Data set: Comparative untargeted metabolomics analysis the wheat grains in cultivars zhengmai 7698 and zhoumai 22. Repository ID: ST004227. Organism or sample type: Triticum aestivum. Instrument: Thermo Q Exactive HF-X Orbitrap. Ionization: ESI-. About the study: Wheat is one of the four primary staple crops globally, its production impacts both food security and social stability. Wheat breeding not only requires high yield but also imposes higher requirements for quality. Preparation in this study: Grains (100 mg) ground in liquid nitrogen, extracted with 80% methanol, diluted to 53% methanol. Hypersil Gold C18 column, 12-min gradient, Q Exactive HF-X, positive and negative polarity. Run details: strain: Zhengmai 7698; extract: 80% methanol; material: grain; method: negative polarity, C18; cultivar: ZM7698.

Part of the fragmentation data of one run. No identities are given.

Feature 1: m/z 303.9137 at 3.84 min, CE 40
71.5618;230,173.1522;300,217.6130;999,217.6395;890,222.3426;254,300.9761;448,301.0117;318

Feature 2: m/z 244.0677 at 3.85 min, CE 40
62.3922;148,75.1681;91,80.1911;104,125.4976;119,130.0874;109,203.7399;113,215.5960;999,215.6206;193,216.0758;358,244.0695;247

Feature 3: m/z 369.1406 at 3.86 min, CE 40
71.0132;433,98.0453;396,167.9862;388,300.9895;903,369.1442;999

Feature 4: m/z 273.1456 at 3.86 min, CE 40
72.9895;195,216.1953;863,216.2219;999,226.8795;200,245.8641;239

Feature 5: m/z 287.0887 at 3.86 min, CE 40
97.0180;221,157.0774;317,167.0457;309,184.9140;244,202.8882;232,241.0614;252,241.0859;999,287.0925;633

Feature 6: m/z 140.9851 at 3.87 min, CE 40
62.3442;999,76.1069;719,80.3651;621,138.2750;789

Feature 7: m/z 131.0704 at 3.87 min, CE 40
51.2365;668,54.3485;808,62.3792;999,66.0152;778,93.8790;683,94.6455;747,99.9460;670,100.4113;732,117.7433;811

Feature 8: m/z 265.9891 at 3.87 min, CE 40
50.9311;81,97.9526;81,133.0160;319,150.0412;999,176.0583;108,213.2563;89,219.8456;718,219.9863;331

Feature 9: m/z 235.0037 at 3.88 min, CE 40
74.8883;999,214.7858;907

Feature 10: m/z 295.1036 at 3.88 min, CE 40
59.0129;302,71.0130;182,84.9248;86,89.0239;268,101.0242;92,113.0245;135,119.0347;138,158.9785;139,161.9682;88,218.8078;321,232.8692;112,295.1030;999

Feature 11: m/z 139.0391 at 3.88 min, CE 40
60.9657;798,62.3716;999,73.8717;719,121.1656;697

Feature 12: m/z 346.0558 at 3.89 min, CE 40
78.9586;999,96.9691;263,109.9283;232,128.0578;214,144.8536;234,177.1454;292,215.2215;332,300.9813;322

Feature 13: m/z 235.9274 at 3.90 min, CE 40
62.3482;255,77.3566;285,81.5021;255,116.9286;255,152.9979;343,218.5078;999,218.5336;528

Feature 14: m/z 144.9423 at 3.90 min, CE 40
76.9613;855,86.5903;953,87.2710;917,106.7449;999,109.1377;922,114.2450;895

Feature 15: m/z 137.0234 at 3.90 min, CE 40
61.0558;668,62.3727;999,65.2247;758,67.8986;821,81.2166;614,104.6162;739,110.3649;813

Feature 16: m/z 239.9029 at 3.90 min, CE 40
103.9196;81,111.8439;56,163.8870;106,166.9109;99,181.8971;526,183.9126;999,184.9212;84,195.9137;56,214.1247;837

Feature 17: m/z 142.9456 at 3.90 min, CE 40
62.4232;999,63.5440;588,109.8511;601,128.7873;505

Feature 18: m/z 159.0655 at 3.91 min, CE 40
68.9951;47,70.9977;51,86.9926;115,92.9955;35,102.9875;296,114.9876;91,129.0198;34,130.9825;999,159.0676;32

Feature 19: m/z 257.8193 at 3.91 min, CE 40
139.9652;267,181.8988;374,183.9145;571,211.9521;263,216.8993;316,216.9539;271,219.8467;446,221.8454;999

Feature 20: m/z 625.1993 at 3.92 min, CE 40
99.8901;141,164.8268;166,207.1503;147,294.3151;177,300.9874;999,378.1041;169,459.8813;172,561.0820;176

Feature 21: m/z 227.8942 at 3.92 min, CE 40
56.6604;130,62.3708;188,89.2573;162,205.8016;132,217.5050;999

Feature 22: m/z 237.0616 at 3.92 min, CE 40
50.9158;87,103.9191;126,152.9969;184,215.8420;999

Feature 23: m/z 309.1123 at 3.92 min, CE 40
59.0130;134,74.9094;81,75.0678;77,83.9496;97,106.0828;96,108.9215;77,146.0827;315,215.1010;101,215.1262;999,301.0041;247

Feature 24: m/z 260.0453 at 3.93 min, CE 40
130.0864;596,148.9317;106,221.8444;194,230.0372;220,232.0516;240,260.0457;999

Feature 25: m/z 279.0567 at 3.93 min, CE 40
76.2522;287,81.4781;356,103.5270;324,119.8768;358,216.3977;310,221.5095;457,221.5316;999,257.6114;390

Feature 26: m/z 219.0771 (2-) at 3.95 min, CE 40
51.7103;139,58.9478;144,62.3896;217,75.0079;165,89.0241;554,135.0073;179,152.5691;146,154.9481;287,157.0761;836,170.9620;291,172.9596;493,172.9783;293,190.9899;628,215.8733;999,215.8988;342,292.0913;145,300.9797;278,352.4601;143

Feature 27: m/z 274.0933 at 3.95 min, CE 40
120.0259;639,174.9272;667,212.0938;999,228.0216;790

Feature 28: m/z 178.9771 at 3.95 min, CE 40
59.0126;50,71.0127;36,87.0076;36,89.0232;37,90.9970;401,134.9870;999,150.9535;102,178.9774;358

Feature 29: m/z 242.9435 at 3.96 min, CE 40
101.0483;34,118.9661;107,146.9601;591,174.9553;999,219.1548;104

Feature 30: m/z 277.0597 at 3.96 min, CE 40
50.6031;313,57.8471;274,59.9099;323,84.1231;363,109.2360;302,130.3619;323,187.0259;411,216.4456;336,216.4960;318,221.5163;999,221.5398;676,249.0270;341

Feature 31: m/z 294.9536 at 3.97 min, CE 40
59.0130;999,71.0131;711,89.0238;588,101.0243;612,113.0243;727,119.0347;577,131.0056;435,158.9798;954

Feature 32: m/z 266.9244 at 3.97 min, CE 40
112.0690;53,127.9065;61,135.0302;999,136.0977;54,151.0267;139,198.9382;86,218.0209;58,250.3056;58

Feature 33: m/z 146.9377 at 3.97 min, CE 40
62.3452;999,81.3086;738,84.8150;817

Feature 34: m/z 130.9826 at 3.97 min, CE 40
57.5885;828,62.3897;999,63.9961;756

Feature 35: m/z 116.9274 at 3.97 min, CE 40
55.7063;167,56.7688;165,62.4023;276,93.8042;203,116.9274;999

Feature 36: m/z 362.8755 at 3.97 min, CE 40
82.9808;667,96.1019;550,158.9789;766,162.9682;623,214.9961;999,215.0584;626,300.9920;836

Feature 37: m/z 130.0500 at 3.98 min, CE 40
64.3465;999,78.6648;884

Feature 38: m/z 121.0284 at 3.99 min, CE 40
50.4209;59,50.6435;59,59.3358;54,62.3895;86,91.1283;70,121.0284;999

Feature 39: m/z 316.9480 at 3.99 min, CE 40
53.4721;132,78.1726;117,85.7384;135,112.9846;999,180.9741;169,215.6726;133,215.7175;212,221.5151;371,221.5386;269,241.4163;136,262.7447;140

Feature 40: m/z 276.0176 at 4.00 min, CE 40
64.9095;129,117.0778;127,181.8992;377,186.0215;999,230.0144;237,232.0311;222,248.0229;682

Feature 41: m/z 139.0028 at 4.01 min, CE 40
62.4087;999,64.4409;702,74.7534;794,98.3107;694,112.9268;890

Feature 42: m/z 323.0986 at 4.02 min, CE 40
78.9586;807,170.1008;588,288.2144;609,300.9855;861,323.1011;999

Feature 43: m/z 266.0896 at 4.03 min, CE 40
126.0307;84,133.0161;242,150.0413;996,176.0588;137,215.9131;675,219.8452;601,221.1398;74,250.7448;70,266.0898;999

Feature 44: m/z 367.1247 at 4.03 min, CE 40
103.0951;427,110.9292;398,177.1172;393,207.8047;392,214.8314;397,214.9227;493,214.9347;557,214.9869;442,306.3242;401,367.1274;999

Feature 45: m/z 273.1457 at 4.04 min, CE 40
62.3870;229,67.7753;104,80.1480;117,84.7824;129,167.7173;126,185.8083;112,204.2859;132,216.0042;999,216.0291;277

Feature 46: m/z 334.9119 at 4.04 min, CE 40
56.9219;250,71.0414;250,135.0309;374,142.9464;275,156.8185;360,188.1377;318,197.9231;270,198.9379;345,267.0769;539,300.9991;999

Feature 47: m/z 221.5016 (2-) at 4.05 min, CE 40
53.4448;97,65.0968;99,73.6662;103,75.0081;112,83.6049;105,92.9950;134,107.3145;97,129.6237;105,153.0175;241,157.9272;112,158.9239;172,174.9202;455,192.9290;999,217.9926;136,300.9973;131,359.7818;118,391.1431;110

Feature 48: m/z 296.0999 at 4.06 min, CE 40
68.0957;204,94.9907;180,103.9202;204,133.1456;192,140.0779;203,220.9910;999

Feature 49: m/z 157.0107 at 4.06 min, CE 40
89.0232;999,96.9592;36,97.0040;31,114.0308;52,127.0040;45,128.9005;47

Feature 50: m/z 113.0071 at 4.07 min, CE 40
62.3836;999,109.3413;615

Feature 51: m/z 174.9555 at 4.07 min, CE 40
118.9651;288,146.9602;999,174.9554;153

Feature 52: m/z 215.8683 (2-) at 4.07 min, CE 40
62.3978;201,65.1285;117,92.7098;126,124.3270;112,125.8720;999,126.8818;183,157.8627;577,204.0417;121,301.0012;248

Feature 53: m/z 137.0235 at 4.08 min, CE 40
54.1675;472,62.4210;999,87.9686;545,99.9148;497,107.7552;504

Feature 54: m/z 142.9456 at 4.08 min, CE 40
50.7414;633,57.0847;610,62.4221;999

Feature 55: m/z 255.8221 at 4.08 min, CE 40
215.8661;999,219.8449;845,255.8244;144

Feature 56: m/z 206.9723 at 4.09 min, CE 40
73.0289;43,75.0021;156,92.9955;32,118.9919;717,161.0444;127,162.9821;999,177.0206;36,192.0441;31,206.9721;499

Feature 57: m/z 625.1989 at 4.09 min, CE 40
52.5635;185,62.4604;207,62.4634;308,76.8037;195,79.4421;187,92.4345;159,138.4018;216,157.2426;166,158.4269;186,178.9189;199,203.6825;183,301.0011;999,457.3602;181

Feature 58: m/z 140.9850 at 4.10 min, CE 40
50.5977;510,50.9377;510,62.4690;999,69.6375;545,78.7150;569,80.5852;514,99.0941;574,105.9062;548

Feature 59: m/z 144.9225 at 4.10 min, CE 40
53.0548;691,53.0999;684,56.6100;732,57.5525;781,74.3402;787,91.6918;798,106.7659;879,136.1932;999

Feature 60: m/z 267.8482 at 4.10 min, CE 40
135.0302;999,136.0350;100,166.8741;66,221.8426;325

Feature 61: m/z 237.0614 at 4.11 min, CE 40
58.4985;358,76.5702;442,78.2463;393,103.9200;550,137.9359;431,199.6286;406,217.4700;573,217.5198;487,221.5124;833,221.5366;999

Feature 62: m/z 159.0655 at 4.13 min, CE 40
68.9951;43,70.9977;66,73.0288;37,86.9926;113,92.9947;38,102.9876;284,114.9877;95,129.0193;31,130.9826;999

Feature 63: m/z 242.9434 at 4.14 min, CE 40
118.9652;133,146.9604;734,174.9556;999

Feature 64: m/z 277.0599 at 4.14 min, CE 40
62.3945;103,110.9587;75,121.3502;90,128.4009;97,186.0723;103,193.7757;84,214.5670;91,215.4106;999,219.4117;103

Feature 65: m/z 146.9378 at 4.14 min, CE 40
61.9509;863,61.9559;886,62.3716;999,62.5656;728,64.9320;741,136.3642;761

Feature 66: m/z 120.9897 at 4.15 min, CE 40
56.1654;890,69.3999;999

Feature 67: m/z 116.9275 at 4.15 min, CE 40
51.9476;188,53.9051;188,71.9686;186,116.9274;999

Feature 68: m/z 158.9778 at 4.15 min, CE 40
68.9951;39,70.9977;55,86.9926;120,92.9955;34,102.9876;296,114.9876;89,129.0199;31,130.9826;999,158.9795;74

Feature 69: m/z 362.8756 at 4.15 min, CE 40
99.9251;285,158.8930;205,197.2280;246,219.1579;999,219.1839;508,300.9768;372

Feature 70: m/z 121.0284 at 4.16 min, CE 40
52.8733;49,55.2967;57,62.3917;81,88.5583;63,121.0284;999

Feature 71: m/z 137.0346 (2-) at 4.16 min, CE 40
50.9893;173,54.4992;146,62.3883;292,63.2094;193,69.7109;225,89.3917;169,112.5667;187,215.8677;896,215.8943;999,269.8955;186

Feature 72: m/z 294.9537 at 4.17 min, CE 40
59.0131;999,71.0131;439,89.0240;666,92.9201;443,101.0235;521,113.0241;476,130.9837;638,158.9790;960,216.0919;542,216.1096;416

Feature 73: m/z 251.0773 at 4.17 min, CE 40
59.0130;887,78.8750;227,85.0286;266,118.9656;229,194.9268;315,217.0739;241,217.1194;255,222.9222;422,251.0801;999

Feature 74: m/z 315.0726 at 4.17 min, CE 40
70.0619;106,86.8699;121,108.0217;463,109.0291;209,152.0123;365,153.0199;173,158.9162;128,248.9439;135,287.8522;115,300.9927;325,315.0725;999
